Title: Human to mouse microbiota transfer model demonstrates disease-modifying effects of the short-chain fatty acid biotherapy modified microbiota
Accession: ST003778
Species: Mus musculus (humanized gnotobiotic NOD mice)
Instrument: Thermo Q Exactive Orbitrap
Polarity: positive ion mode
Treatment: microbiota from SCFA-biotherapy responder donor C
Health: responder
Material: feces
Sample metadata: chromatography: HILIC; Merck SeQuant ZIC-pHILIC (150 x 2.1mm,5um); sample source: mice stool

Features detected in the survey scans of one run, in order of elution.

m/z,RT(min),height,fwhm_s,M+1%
425.2674,3.42,1.3e6,18,-
482.2600,3.42,1.0e6,28,-
429.3399,3.42,1.0e6,29,-
781.5594,3.42,9.9e5,13,-
455.2781,3.44,4.2e6,26,-
593.2773,3.44,1.8e6,24,-
462.3616,3.44,1.8e6,33,-
191.1073,3.44,1.3e6,75,-
479.3738,3.45,3.1e6,35,45
443.3524,3.45,2.3e6,32,-
335.2585,3.45,1.6e6,42,-
570.3388,3.45,1.6e6,18,-
437.3064,3.45,1.5e6,22,-
808.5813,3.45,1.1e6,23,-
469.2936,3.47,4.6e6,28,29
394.1688,3.47,4.4e6,18,-
362.2697,3.47,4.1e6,23,-
245.2269,3.47,3.7e6,26,-
231.1383,3.47,3.4e6,17,-
329.2493,3.47,2.8e6,26,-
380.1897,3.47,2.8e6,17,-
338.2778,3.47,2.6e6,29,-
467.2775,3.47,2.2e6,27,-
401.2683,3.47,2.2e6,47,-
573.4018,3.47,2.2e6,26,45
525.3089,3.47,2.0e6,17,-
471.2727,3.47,1.7e6,26,-
436.3067,3.47,1.6e6,35,-
365.2691,3.47,1.5e6,24,-
375.2525,3.47,1.4e6,24,-
494.2961,3.47,1.2e6,24,-
301.2748,3.47,1.2e6,23,-
459.3122,3.47,1.0e6,17,-
378.2667,3.48,2.7e6,31,-
487.1939,3.48,2.6e6,21,-
344.2800,3.48,2.6e6,25,-
849.4746,3.48,2.4e6,26,-
303.2321,3.48,1.8e6,46,-
265.2536,3.48,1.6e6,24,-
366.1739,3.48,1.4e6,17,-
579.3183,3.48,1.3e6,21,-
478.3555,3.48,1.3e6,32,-
486.2906,3.48,1.0e6,31,-
399.3273,3.48,1.0e6,22,-
312.2540,3.50,4.7e6,20,28
419.2430,3.50,1.8e6,27,44
567.3189,3.50,1.6e6,24,-
485.1783,3.50,1.6e6,16,-
732.5589,3.50,1.6e6,22,-
418.2972,3.50,1.5e6,24,-
380.2816,3.50,1.4e6,28,-
501.1734,3.50,1.2e6,24,-
518.2000,3.50,1.2e6,23,-
392.2815,3.50,1.1e6,33,-
453.2994,3.50,9.6e5,13,-
219.1748,3.51,5.0e6,25,-
315.2715,3.51,2.0e6,20,-
522.2602,3.51,1.6e6,20,-
912.5365,3.51,1.1e6,24,-
456.2812,3.51,1.1e6,23,-
483.3094,3.51,1.0e6,21,-
271.2274,3.53,2.5e6,22,-
526.3148,3.53,2.0e6,28,-
427.3219,3.53,1.6e6,35,-
850.4777,3.53,1.5e6,29,42
475.3425,3.53,1.4e6,40,-
380.1528,3.53,1.4e6,14,-
364.3426,3.53,1.1e6,44,-
399.2528,3.53,9.9e5,26,-
369.2636,3.54,3.0e6,57,-
411.1950,3.54,2.0e6,17,-
288.2539,3.54,1.7e6,23,-
439.3216,3.54,1.4e6,20,-
568.2609,3.54,1.0e6,20,-
328.2502,3.56,3.2e6,24,-
298.2734,3.56,1.9e6,21,-
948.5339,3.56,1.3e6,31,-
259.1910,3.56,1.2e6,68,-
313.2743,3.56,1.2e6,66,-
461.2480,3.56,1.2e6,22,-
555.3180,3.56,1.1e6,6,-
667.4634,3.56,9.8e5,5,-
325.2377,3.57,2.5e6,23,-
371.2791,3.57,2.4e6,42,-
296.2585,3.57,2.3e6,39,-
343.2274,3.57,2.0e6,27,-
455.3162,3.57,1.7e6,31,-
376.2583,3.57,1.5e6,17,-
389.3085,3.57,1.5e6,61,-
552.2665,3.57,1.4e6,18,-
577.3680,3.57,1.2e6,13,-
165.1279,3.57,9.8e5,43,-
428.2161,3.57,9.5e5,19,-
695.3077,3.59,5.3e6,58,-
328.3216,3.59,2.0e6,74,-
297.2075,3.59,1.4e6,19,-
614.3080,3.59,1.3e6,23,-
571.3501,3.59,1.1e6,33,-
347.2599,3.59,1.0e6,20,-
495.3676,3.59,1.0e6,28,-
415.2120,3.60,4.9e6,41,34
503.1891,3.60,2.5e6,16,-
599.3412,3.60,1.4e6,17,-
488.9795,3.60,1.3e6,12,-
319.2269,3.60,1.3e6,75,-
345.2434,3.60,1.2e6,33,-
441.2628,3.60,9.9e5,24,-
325.2175,3.60,9.5e5,47,-
524.2758,3.62,1.8e6,21,-
301.2166,3.62,1.7e6,42,-
294.2150,3.62,1.6e6,25,-
417.2971,3.62,1.5e6,23,-
489.2436,3.62,1.3e6,26,-
660.5048,3.62,1.2e6,33,-
542.4068,3.62,1.2e6,11,-
121.1015,3.62,9.9e5,25,-
388.3064,3.63,4.7e6,37,-
413.2109,3.63,4.6e6,17,-
216.1470,3.63,2.0e6,18,-
177.0552,3.63,1.3e6,63,-
349.2378,3.63,1.2e6,49,-
317.2107,3.63,1.1e6,30,-
179.1436,3.63,1.1e6,33,-
838.6722,3.63,1.0e6,13,-
506.2864,3.63,9.8e5,23,-
327.2902,3.63,9.7e5,33,-
109.1014,3.65,1.9e6,46,-
155.1070,3.65,1.7e6,15,-
502.3150,3.65,1.2e6,7,-
86.0944,3.65,1.1e6,75,-
95.0859,3.65,1.1e6,42,-
474.2983,3.65,1.1e6,22,-
147.1172,3.65,9.8e5,24,-
543.2827,3.66,3.4e6,26,30
384.1843,3.66,3.2e6,13,-
397.3137,3.66,1.4e6,52,-
602.3088,3.66,1.3e6,21,-
313.2013,3.66,1.2e6,21,-
503.6550,3.66,1.2e6,14,-
534.3635,3.66,1.2e6,5,-
159.1384,3.66,9.9e5,14,-
431.3152,3.68,3.0e6,42,43
337.2374,3.68,2.8e6,27,24
547.3497,3.68,2.1e6,26,-
149.0237,3.68,1.8e6,73,-
173.1177,3.68,1.5e6,38,-
488.2403,3.69,4.4e6,22,-
466.2288,3.69,3.0e6,13,-
460.2448,3.69,2.8e6,33,-
295.1916,3.69,2.3e6,15,-
386.2910,3.69,2.1e6,34,-
473.3271,3.69,1.9e6,52,-
277.1807,3.69,1.9e6,19,-
123.1171,3.69,1.7e6,23,-
118.0653,3.69,1.0e6,61,-
313.2379,3.71,5.1e6,30,20
236.1134,3.71,4.4e6,24,-
399.1967,3.71,2.7e6,18,28
275.2010,3.71,2.6e6,61,-
322.2745,3.71,2.4e6,59,-
696.3107,3.71,2.3e6,52,-
702.4041,3.71,2.2e6,25,-
410.1638,3.71,1.9e6,19,43
587.3054,3.71,1.6e6,35,-
502.3531,3.71,1.3e6,30,-
223.0970,3.71,1.2e6,33,-
510.2704,3.71,1.2e6,15,-
680.4231,3.71,1.1e6,35,-
746.4643,3.71,1.1e6,25,-
527.2874,3.71,1.1e6,15,-
261.2217,3.72,4.2e6,23,-
367.2481,3.72,1.5e6,56,-
243.2111,3.72,1.4e6,23,-
658.4120,3.74,1.4e6,43,-
514.2908,3.75,2.3e6,33,-
492.2991,3.75,2.2e6,24,-
344.2431,3.75,1.5e6,18,-
482.2241,3.75,1.4e6,25,-
724.4521,3.75,1.3e6,23,-
456.3189,3.75,1.2e6,16,-
223.1698,3.75,1.2e6,32,-
392.2544,3.75,1.2e6,16,-
361.2381,3.75,1.2e6,69,-
159.0656,3.75,1.1e6,19,-
314.3060,3.75,1.1e6,44,-
467.3045,3.75,1.1e6,9,-
333.2067,3.75,1.0e6,11,-
259.2057,3.75,9.6e5,25,-
321.2428,3.77,2.0e6,74,-
334.2958,3.77,1.9e6,23,-
647.5099,3.77,1.9e6,38,40
382.1686,3.77,1.8e6,17,-
515.3179,3.77,1.8e6,35,-
511.2559,3.77,1.7e6,19,-
476.2397,3.77,1.6e6,24,-
551.3060,3.77,1.3e6,27,-
471.3116,3.77,1.2e6,76,-
557.2968,3.79,4.5e6,23,32
280.2636,3.79,2.2e6,68,-
443.3182,3.79,1.3e6,66,-
